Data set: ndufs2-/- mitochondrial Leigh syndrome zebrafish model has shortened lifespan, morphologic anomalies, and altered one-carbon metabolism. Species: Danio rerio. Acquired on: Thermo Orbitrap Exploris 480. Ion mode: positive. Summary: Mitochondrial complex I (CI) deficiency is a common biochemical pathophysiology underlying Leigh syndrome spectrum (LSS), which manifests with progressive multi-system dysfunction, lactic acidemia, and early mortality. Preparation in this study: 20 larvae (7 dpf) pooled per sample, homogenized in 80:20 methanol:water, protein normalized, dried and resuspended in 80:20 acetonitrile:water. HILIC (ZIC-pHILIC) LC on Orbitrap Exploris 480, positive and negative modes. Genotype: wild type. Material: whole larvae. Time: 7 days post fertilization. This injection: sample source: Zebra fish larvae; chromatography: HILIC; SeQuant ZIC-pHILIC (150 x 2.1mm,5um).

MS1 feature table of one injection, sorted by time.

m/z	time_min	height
568.186	7.88	2.4e5
534.289	7.88	2.3e5
185.960	7.88	2.1e5
203.114	7.88	2.0e5
724.056	7.88	1.6e5
584.160	7.88	1.4e5
170.033	7.88	1.4e5
102.091	7.88	1.1e5
159.113	7.88	1.0e5
261.145	7.91	8.7e5
196.047	7.91	2.7e5
146.165	7.91	2.3e5
473.752	7.91	1.8e5
204.123	7.91	1.6e5
392.113	7.91	1.1e5
541.299	7.91	1.1e5
148.080	7.93	1.7e6
642.850	7.93	1.5e6
473.121	7.93	1.2e6
87.055	7.93	1.0e6
134.064	7.93	8.1e5
116.034	7.93	6.1e5
155.043	7.93	4.1e5
178.121	7.93	3.2e5
182.085	7.93	2.2e5
192.999	7.93	2.0e5
505.263	7.93	1.8e5
389.179	7.93	1.6e5
372.225	7.93	1.4e5
140.002	7.93	1.4e5
165.114	7.93	1.2e5
118.061	7.95	1.5e6
327.131	7.95	6.9e5
643.853	7.95	3.4e5
251.070	7.95	3.2e5
477.070	7.95	2.8e5
310.177	7.95	2.4e5
288.120	7.95	2.3e5
344.067	7.95	2.0e5
391.194	7.95	2.0e5
331.198	7.95	1.7e5
688.115	7.95	1.7e5
284.135	7.95	1.5e5
274.275	7.95	1.1e5
401.107	7.98	1.6e6
106.050	7.98	1.5e6
333.189	7.98	1.5e6
163.072	7.98	6.0e5
352.056	7.98	5.3e5
361.173	7.98	4.6e5
347.204	7.98	4.5e5
333.178	7.98	4.4e5
308.085	7.98	4.4e5
351.177	7.98	4.2e5
319.198	7.98	3.3e5
244.166	7.98	2.8e5
944.436	7.98	2.7e5
667.137	7.98	2.5e5
189.099	7.98	2.1e5
367.095	7.98	1.9e5
360.225	7.98	1.9e5
1173.566	7.98	1.7e5
686.360	7.98	1.7e5
112.112	7.98	1.3e5
461.273	7.98	1.2e5
262.106	7.98	1.1e5
376.220	7.98	9.8e4
290.081	8.00	2.2e5
104.111	8.00	2.1e5
104.111	8.00	1.5e5
370.053	8.00	1.2e5
230.248	8.00	8.7e4
248.113	8.02	1.1e6
266.124	8.02	7.1e5
637.158	8.02	5.3e5
368.030	8.02	2.6e5
659.140	8.02	2.5e5
366.097	8.02	1.6e5
675.114	8.02	1.5e5
363.188	8.02	1.4e5
117.111	8.02	1.3e5
151.097	8.02	1.2e5
179.049	8.05	1.4e6
666.133	8.05	1.3e6
276.167	8.05	1.3e6
309.089	8.05	9.8e5
615.176	8.05	9.2e5
366.145	8.05	5.9e5
309.091	8.05	5.8e5
268.133	8.05	5.6e5
291.065	8.05	5.5e5
162.022	8.05	3.7e5
403.133	8.05	2.8e5
150.076	8.05	2.7e5
245.060	8.05	2.7e5
331.071	8.05	2.0e5
628.384	8.05	1.7e5
507.134	8.05	1.4e5
190.108	8.05	9.9e4
326.109	8.07	1.2e6
233.060	8.07	8.3e5
238.046	8.07	6.5e5
317.194	8.07	6.2e5
523.148	8.07	3.1e5
374.215	8.07	2.9e5
433.205	8.07	2.8e5
491.158	8.10	1.6e6
290.088	8.10	1.2e6
399.130	8.10	8.8e5
529.114	8.10	7.0e5
198.053	8.10	5.3e5
83.060	8.10	4.3e5
535.122	8.10	3.8e5
687.775	8.10	2.7e5
97.040	8.10	2.6e5
1087.812	8.10	2.4e5
254.020	8.10	2.3e5
351.165	8.10	2.0e5
531.157	8.10	1.8e5
250.051	8.10	1.6e5
688.030	8.10	1.5e5
531.137	8.10	1.4e5
599.857	8.12	9.8e5
701.322	8.12	7.4e5
246.182	8.12	4.0e5
421.112	8.12	3.2e5
696.206	8.12	2.9e5
343.209	8.12	2.9e5
338.102	8.12	2.8e5
252.108	8.12	2.4e5
847.184	8.12	2.2e5
172.153	8.12	1.9e5
606.370	8.12	1.8e5
650.397	8.12	1.6e5
157.061	8.12	1.5e5
159.077	8.14	1.7e6
184.069	8.14	1.3e6
184.067	8.14	7.8e5
148.063	8.14	7.1e5
125.000	8.14	6.9e5
184.079	8.14	6.5e5
1087.905	8.14	5.4e5
1087.996	8.14	3.8e5
987.250	8.14	3.6e5
131.034	8.14	3.1e5
339.109	8.14	3.0e5
174.128	8.14	2.5e5
98.984	8.14	2.3e5
379.140	8.14	2.1e5
428.107	8.14	1.9e5
243.122	8.14	1.7e5
164.092	8.14	1.6e5
180.077	8.14	1.6e5
148.063	8.17	1.0e6
1077.091	8.17	7.6e5
289.188	8.17	5.6e5
86.097	8.17	5.2e5
428.180	8.17	4.7e5
248.161	8.17	4.6e5
196.074	8.17	4.4e5
156.042	8.17	4.4e5
1184.800	8.17	3.3e5
158.097	8.17	2.7e5
584.357	8.17	2.4e5
85.029	8.17	2.3e5
353.109	8.17	2.1e5
317.084	8.17	2.1e5
300.007	8.17	2.0e5
627.676	8.17	1.9e5
91.785	8.17	1.8e5
404.226	8.17	1.3e5
550.206	8.19	1.5e6
395.162	8.19	1.1e6
368.137	8.19	8.6e5
572.188	8.19	7.0e5
1077.364	8.19	4.6e5
987.501	8.19	4.3e5
997.497	8.19	4.2e5
297.589	8.19	4.0e5
592.162	8.19	3.6e5
171.077	8.19	3.5e5
449.089	8.19	3.1e5
588.162	8.19	2.9e5
1076.908	8.19	2.9e5
312.179	8.19	2.7e5
192.025	8.19	2.6e5
375.091	8.19	2.4e5
416.239	8.19	2.2e5
1184.699	8.19	2.0e5
1196.293	8.19	1.7e5
179.064	8.19	1.6e5
368.033	8.19	1.6e5
194.033	8.19	1.3e5
405.096	8.21	1.1e6
405.199	8.21	3.2e5
345.107	8.21	2.7e5
1184.398	8.21	2.7e5
366.025	8.21	1.6e5
315.143	8.24	4.4e5
90.091	8.24	3.1e5
